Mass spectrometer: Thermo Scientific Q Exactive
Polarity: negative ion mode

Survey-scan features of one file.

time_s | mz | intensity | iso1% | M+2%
298 | 119.947 | 1.2e5 | - | -
298 | 293.962 | 1.2e5 | - | -
298 | 165.041 | 1.0e5 | - | -
298 | 231.943 | 4.9e4 | - | -
298 | 210.981 | 4.8e4 | - | -
299 | 167.010 | 7.4e4 | - | -
299 | 147.963 | 4.2e4 | - | -
300 | 183.037 | 9.7e4 | - | -
300 | 225.926 | 4.2e4 | - | -
301 | 209.949 | 3.2e5 | - | -
301 | 202.048 | 1.8e5 | - | -
302 | 293.176 | 2.8e5 | - | -
302 | 166.993 | 7.8e4 | - | -
302 | 225.052 | 4.6e4 | - | -
302 | 182.989 | 7.5e4 | - | -
302 | 177.092 | 4.2e4 | - | -
304 | 279.057 | 2.8e5 | - | -
304 | 116.026 | 4.3e4 | - | -
305 | 341.076 | 2.2e5 | - | -
305 | 281.054 | 1.2e5 | - | -
305 | 213.015 | 7.1e4 | - | -
305 | 100.946 | 7.1e4 | - | -
305 | 198.954 | 4.6e4 | - | -
305 | 200.023 | 2.7e5 | - | -
305 | 101.981 | 1.1e5 | - | -
305 | 168.030 | 5.5e4 | - | -
305 | 200.054 | 4.2e4 | - | -
306 | 120.041 | 2.1e5 | - | -
306 | 116.032 | 1.8e5 | - | -
306 | 172.958 | 1.4e5 | - | -
306 | 166.014 | 1.4e5 | - | -
306 | 210.015 | 9.4e4 | - | -
306 | 305.081 | 7.6e4 | - | -
306 | 156.064 | 5.6e4 | - | -
306 | 182.042 | 4.5e4 | - | -
306 | 486.173 | 4.4e4 | - | -
306 | 424.154 | 4.4e4 | - | -
306 | 222.015 | 4.1e5 | - | -
306 | 187.003 | 3.2e5 | - | -
306 | 178.083 | 2.6e5 | - | -
